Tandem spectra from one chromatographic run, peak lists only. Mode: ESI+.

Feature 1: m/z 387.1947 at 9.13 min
387.199, 10000; 385.343, 543; 385.262, 4028; 383.044, 543; 361.812, 486; 346.797, 629; 341.192, 1771; 341.136, 800; 339.338, 1343; 337.313, 514; 312.008, 886; 224.071, 800; 193.078, 800; 159.976, 943; 148.157, 571; 123.965, 514

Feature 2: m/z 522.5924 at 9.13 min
522.597, 10000; 520.582, 963; 520.447, 195; 519.563, 164; 519.168, 215; 510.397, 225; 405.185, 174; 400.792, 236; 370.159, 205; 365.242, 256; 343.230, 246; 335.727, 297; 324.715, 410; 321.210, 195; 290.831, 195; 270.242, 205; 223.074, 410; 208.794, 318; 195.104, 246; 193.158, 338; 190.901, 1311; 188.904, 195; 187.046, 318; 173.117, 246

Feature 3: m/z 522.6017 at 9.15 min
522.597, 10000; 520.557, 326; 519.583, 226; 519.413, 290; 519.330, 172; 508.435, 217; 464.270, 181; 443.775, 235; 383.250, 235; 350.071, 272; 324.807, 145; 321.113, 208; 302.293, 199; 297.204, 326; 284.812, 163; 282.958, 145; 270.236, 190; 256.230, 199; 254.277, 235; 199.034, 263; 191.901, 217; 190.901, 1123; 177.110, 263; 152.109, 299; 127.112, 145; 123.071, 226; 121.029, 226; 106.072, 154; 85.047, 254

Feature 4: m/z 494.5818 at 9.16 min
492.854, 1462; 492.551, 6155; 491.344, 1539; 489.802, 1462; 487.650, 1924; 479.810, 1385; 457.398, 1846; 457.341, 2308; 454.327, 1231; 453.334, 6155; 453.305, 2694; 406.799, 2001; 349.186, 1539; 320.795, 1539; 308.121, 1693; 299.196, 3692; 267.154, 1231; 253.052, 3615; 229.100, 1231; 224.082, 1924; 210.185, 1615; 188.042, 1385; 187.046, 2155; 187.020, 5848; 163.904, 2308; 163.113, 2538; 113.128, 1924; 99.078, 2615; 98.982, 10000; 83.083, 1231

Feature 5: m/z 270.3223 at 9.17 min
268.767, 6538; 187.094, 10000

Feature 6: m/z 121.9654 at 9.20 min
121.965, 10000; 103.958, 420; 98.950, 475

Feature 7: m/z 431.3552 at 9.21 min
429.375, 3704; 429.281, 2076; 429.088, 900; 416.327, 796; 414.342, 1211; 303.295, 1211; 283.266, 934; 217.127, 1211; 206.086, 934; 195.101, 969; 193.085, 3218; 191.105, 2041; 189.088, 969; 179.105, 900; 177.089, 1488; 175.112, 1072; 168.075, 2354; 167.070, 10000; 167.045, 865; 166.094, 1281; 166.056, 1246; 165.162, 1072; 165.090, 1592; 165.051, 1315; 161.052, 900; 160.081, 1072; 152.073, 761; 151.065, 865; 142.078, 1072; 137.096, 1558; 137.057, 1661; 121.100, 796; 119.087, 796; 98.985, 7612; 97.098, 1072; 83.086, 831

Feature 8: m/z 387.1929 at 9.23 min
387.198, 10000; 385.315, 381; 385.256, 2610; 385.212, 324; 385.160, 343; 385.099, 343; 342.195, 343; 341.196, 1543; 330.338, 457; 216.969, 533; 149.023, 591; 147.119, 457; 131.033, 571; 123.081, 457; 117.093, 591; 80.947, 457

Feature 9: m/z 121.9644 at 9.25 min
121.965, 10000; 103.954, 286; 80.937, 406

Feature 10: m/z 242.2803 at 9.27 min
242.284, 10000; 233.892, 171; 224.208, 123; 223.099, 191; 139.115, 178; 122.098, 205; 85.101, 1079

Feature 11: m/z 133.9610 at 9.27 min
133.958, 4822; 123.964, 10000; 122.957, 740; 86.100, 977

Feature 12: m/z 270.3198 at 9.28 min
254.248, 7308; 227.249, 10000; 163.135, 8076; 99.116, 8845

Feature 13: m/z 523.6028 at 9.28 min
523.601, 10000; 521.582, 660; 521.410, 474; 521.338, 680; 521.312, 412; 520.643, 433; 520.586, 722; 477.823, 495; 465.212, 433; 463.300, 474; 461.465, 495; 432.351, 433; 401.185, 392; 367.819, 722; 355.122, 371; 353.804, 577; 353.307, 453; 340.741, 495; 338.346, 536; 327.197, 412; 298.345, 557; 298.311, 371; 286.965, 660; 283.285, 495; 281.819, 515; 271.322, 804; 270.322, 680; 237.148, 495; 229.036, 474; 192.905, 495; 190.901, 2865; 177.110, 515; 168.916, 1031; 150.053, 453; 137.135, 371; 87.048, 989

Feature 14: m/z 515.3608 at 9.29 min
515.357, 10000; 513.511, 872; 513.354, 812; 513.304, 317; 512.510, 634; 512.378, 970; 500.487, 475; 494.983, 535; 476.997, 376; 475.290, 436; 470.220, 436; 423.478, 713; 422.491, 416; 412.394, 317; 355.256, 515; 354.793, 317; 347.132, 376; 335.272, 475; 304.927, 356; 290.845, 396; 266.247, 396; 205.092, 475; 190.904, 455; 183.057, 555; 181.951, 753; 181.085, 535; 180.878, 614; 179.065, 455; 169.918, 376; 151.095, 753; 90.976, 436

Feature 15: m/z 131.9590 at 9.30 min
131.960, 7251; 123.959, 370; 121.965, 10000; 90.936, 739; 87.098, 786; 86.095, 1247

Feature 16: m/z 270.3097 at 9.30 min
230.246, 10000; 196.105, 9352; 189.105, 6773; 184.890, 5486; 182.158, 6454; 139.105, 7741; 135.114, 6773; 128.103, 9028; 99.115, 6454

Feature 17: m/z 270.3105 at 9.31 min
270.314, 10000; 258.716, 1141; 125.133, 515; 121.029, 760; 110.097, 559; 85.101, 1074

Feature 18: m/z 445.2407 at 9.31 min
445.238, 10000; 443.336, 2781; 443.297, 1255; 420.118, 314; 417.251, 271; 412.304, 371; 404.926, 300; 399.234, 1897; 384.174, 271; 357.187, 428; 342.197, 528; 341.190, 371; 341.017, 271; 328.221, 371; 309.135, 228; 295.195, 471; 277.060, 399; 269.124, 342; 259.068, 385; 205.109, 371; 175.132, 428; 158.960, 457; 140.046, 485

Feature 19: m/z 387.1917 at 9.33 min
387.195, 10000; 385.263, 4185; 369.207, 544; 341.202, 1385; 329.172, 462; 317.217, 788; 291.286, 707; 195.109, 516; 181.042, 761

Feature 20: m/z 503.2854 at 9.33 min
503.279, 10000; 501.365, 2231; 501.338, 2145; 500.533, 696; 459.816, 870; 458.293, 696; 457.280, 2290; 399.232, 696; 357.180, 870; 353.232, 464; 337.125, 696; 336.120, 580; 324.797, 551; 316.979, 986; 315.291, 580; 311.144, 928; 303.108, 522; 274.135, 551; 271.146, 928; 210.119, 522; 191.898, 1014; 184.888, 696; 171.012, 1044; 133.091, 1276; 118.091, 609; 117.037, 522; 91.052, 812; 88.042, 724

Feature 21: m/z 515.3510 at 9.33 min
515.355, 10000; 513.344, 573; 512.805, 424; 512.515, 446; 495.827, 531; 489.812, 764; 473.071, 424; 472.728, 743; 469.341, 573; 469.310, 531; 458.303, 807; 454.803, 531; 452.418, 488; 452.336, 488; 450.927, 446; 445.138, 488; 442.434, 573; 441.370, 552; 439.886, 488; 348.189, 701; 331.843, 467; 322.130, 552; 298.739, 807; 283.256, 424; 270.258, 446; 221.024, 424; 190.901, 1656; 181.953, 467; 177.117, 467; 175.954, 446; 168.927, 446; 150.053, 467; 96.133, 552; 95.084, 488; 87.047, 594; 84.042, 594

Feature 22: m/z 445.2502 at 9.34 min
443.334, 10000; 443.255, 1108; 442.322, 677; 442.192, 1015; 418.482, 677; 402.245, 492; 399.250, 985; 367.059, 769; 341.200, 677; 323.189, 646; 317.232, 738; 315.174, 492; 305.939, 800; 299.301, 892; 299.168, 1077; 279.120, 708; 271.002, 1138; 207.040, 923; 188.105, 800; 184.888, 615; 180.955, 677; 159.113, 861; 110.061, 677; 90.977, 584

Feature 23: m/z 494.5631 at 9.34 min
494.567, 10000; 492.548, 1196; 492.095, 205; 491.456, 285; 491.307, 251; 489.803, 251; 478.492, 194; 475.290, 194; 471.746, 205; 457.339, 251; 454.332, 228; 437.200, 330; 437.037, 273; 436.959, 228; 435.360, 387; 394.413, 273; 388.249, 467; 375.251, 285; 373.206, 239; 371.158, 205; 339.244, 194; 319.187, 194; 318.795, 216; 309.233, 376; 300.310, 251; 270.790, 239; 270.317, 387; 242.279, 182; 239.132, 364; 229.047, 296; 229.025, 330; 175.143, 205; 165.167, 251; 119.083, 285; 98.982, 740; 87.043, 410

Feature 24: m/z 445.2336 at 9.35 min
443.479, 463; 443.334, 10000; 443.294, 3623; 443.043, 514; 399.234, 3238; 399.112, 540; 381.196, 411; 341.188, 1260; 299.148, 1029; 291.003, 591; 284.812, 591; 256.265, 617; 248.866, 566; 229.131, 514; 207.212, 540; 175.095, 643; 170.068, 591; 142.070, 822; 133.990, 488; 132.100, 617; 121.102, 822; 107.967, 1851; 89.064, 1029

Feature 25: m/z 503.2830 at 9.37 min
503.284, 10000; 501.371, 2125; 501.329, 875; 501.296, 464; 500.463, 375; 483.389, 661; 483.360, 393; 459.292, 339; 457.285, 321; 443.332, 464; 419.408, 303; 411.263, 500; 401.238, 536; 400.239, 339; 353.796, 393; 332.910, 500; 327.807, 482; 284.993, 321; 246.153, 536; 235.001, 911; 207.084, 428; 122.956, 375

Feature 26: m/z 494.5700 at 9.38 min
494.565, 10000; 492.552, 1381; 492.400, 349; 492.302, 683; 492.241, 291; 489.809, 334; 479.353, 233; 474.415, 262; 472.215, 262; 457.822, 262; 451.000, 334; 436.361, 320; 433.204, 450; 381.799, 334; 337.807, 450; 337.017, 407; 315.205, 262; 314.218, 247; 284.810, 334; 273.235, 538; 226.218, 291; 221.224, 305; 190.005, 349; 187.035, 392; 173.142, 378; 158.930, 334; 153.023, 581; 145.102, 610; 136.111, 363; 98.986, 2108

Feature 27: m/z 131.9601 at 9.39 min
131.961, 4546; 122.967, 635; 121.965, 10000; 103.956, 285; 88.006, 479; 86.096, 1710; 86.076, 233

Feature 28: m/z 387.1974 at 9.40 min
387.199, 10000; 385.351, 1168; 385.295, 3367; 385.258, 3059; 384.275, 962; 342.196, 790; 341.194, 2886; 331.143, 687; 304.986, 962; 283.967, 859; 182.895, 1100; 162.997, 894; 147.118, 1237; 100.075, 1443; 85.100, 1031; 81.030, 1065

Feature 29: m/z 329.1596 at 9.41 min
329.156, 10000; 327.376, 458; 327.217, 1628; 310.309, 483; 294.209, 483; 283.154, 534; 282.813, 560; 217.897, 432; 203.108, 636; 158.965, 1043; 100.074, 585; 89.062, 764

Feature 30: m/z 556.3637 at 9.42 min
556.362, 3926; 554.429, 7407; 553.851, 9409; 553.781, 2371; 553.344, 10000; 553.301, 3704; 553.277, 2888; 539.535, 1777; 538.522, 5850; 512.189, 1777; 463.180, 1630; 449.365, 1777; 385.737, 1407; 331.007, 1482; 323.022, 1407; 319.201, 1333; 307.957, 2148; 283.280, 1482; 275.146, 2148; 270.070, 1333; 268.254, 2371; 247.833, 2000; 225.035, 1482; 223.060, 1482; 207.032, 2074; 206.922, 1333; 190.903, 2371; 183.218, 2148; 177.115, 1482; 170.067, 1926; 166.093, 1926; 164.140, 2593; 137.010, 1852; 134.999, 2593; 87.041, 3259; 82.036, 2000

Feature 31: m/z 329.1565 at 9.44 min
329.153, 10000; 327.377, 871; 327.294, 871; 327.257, 1064; 327.215, 1807; 310.293, 613; 291.230, 774; 283.152, 1936; 231.121, 677; 164.069, 516; 162.908, 1194; 158.984, 839; 148.085, 839; 124.086, 742; 121.098, 1000; 80.949, 1129

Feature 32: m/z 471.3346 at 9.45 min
471.330, 10000; 469.297, 894; 469.202, 651; 468.544, 772; 468.377, 996; 468.300, 468; 455.323, 468; 425.315, 529; 405.257, 447; 396.247, 366; 366.009, 651; 307.037, 325; 299.255, 630; 282.965, 468; 273.097, 447; 262.854, 651; 232.169, 406; 121.099, 345; 97.103, 630; 81.070, 610

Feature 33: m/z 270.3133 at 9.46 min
270.316, 10000; 267.263, 629; 253.097, 574; 236.164, 437; 229.233, 683; 225.166, 847; 210.088, 547; 109.100, 710; 85.101, 1229; 85.058, 710

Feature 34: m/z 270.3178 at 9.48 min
270.315, 10000; 251.200, 576; 213.147, 576; 201.055, 497; 190.094, 497; 114.093, 477; 98.034, 676; 83.085, 517

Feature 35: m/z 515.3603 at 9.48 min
513.563, 3208; 513.338, 3208; 512.499, 3020; 512.408, 3963; 499.903, 5093; 479.338, 3208; 469.306, 4529; 367.078, 6980; 355.237, 3020; 349.651, 10000; 344.946, 4152; 334.095, 3208; 330.904, 3963; 304.850, 4904; 299.066, 6603; 284.258, 5093; 283.262, 3586; 278.954, 3775; 256.268, 8868; 205.123, 5282; 195.179, 4716; 190.896, 5848; 185.014, 6039; 149.058, 6225; 98.987, 4341; 82.937, 4904

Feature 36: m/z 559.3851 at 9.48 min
559.381, 10000; 557.422, 533; 557.360, 972; 557.272, 627; 556.396, 1254; 556.364, 1881; 555.601, 564; 543.562, 502; 515.356, 847; 515.310, 1254; 497.356, 721; 496.377, 815; 477.354, 659; 407.232, 909; 388.113, 533; 369.225, 690; 353.216, 721; 352.780, 564; 313.155, 784; 310.379, 690; 279.174, 690; 265.026, 972; 259.122, 596; 249.040, 721; 240.981, 721; 208.952, 878; 205.107, 753; 133.103, 753; 124.085, 1003; 117.091, 1630; 115.075, 815; 107.964, 564; 87.042, 2413

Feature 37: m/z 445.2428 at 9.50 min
445.244, 10000; 443.389, 432; 443.339, 940; 443.294, 2200; 426.970, 526; 426.068, 508; 401.258, 357; 399.254, 470; 342.838, 376; 341.182, 602; 307.140, 508; 289.154, 470; 283.817, 583; 277.138, 376; 275.828, 432; 242.847, 395; 206.199, 846; 202.936, 357; 199.070, 508; 170.164, 395; 107.962, 414

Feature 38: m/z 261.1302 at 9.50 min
261.130, 10000; 259.285, 552; 259.116, 525; 189.090, 635; 90.975, 690

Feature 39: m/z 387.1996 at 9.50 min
387.197, 10000; 385.257, 2852; 371.236, 282; 349.024, 257; 343.172, 282; 341.185, 587; 321.956, 196; 245.153, 233; 237.146, 257; 201.162, 343; 127.065, 416; 80.946, 722

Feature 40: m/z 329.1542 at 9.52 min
329.156, 10000; 327.248, 887; 327.208, 581; 327.152, 765; 290.123, 612; 284.817, 1437; 284.288, 765; 241.101, 581; 237.896, 551; 225.106, 520; 162.981, 642; 151.075, 734; 147.062, 917; 90.975, 1652

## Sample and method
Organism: Homo sapiens
Acquired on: maXis impact HD
Preparation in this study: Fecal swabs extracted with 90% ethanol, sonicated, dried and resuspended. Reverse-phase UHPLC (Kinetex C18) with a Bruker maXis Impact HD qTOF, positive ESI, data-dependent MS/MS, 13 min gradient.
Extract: 90% ethanol-water
Material: stool (fecal swab)
Method: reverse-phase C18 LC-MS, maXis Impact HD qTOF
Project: American Gut Phase 1 - Metabolomics
Keywords: human, stool, fecal, metabolome
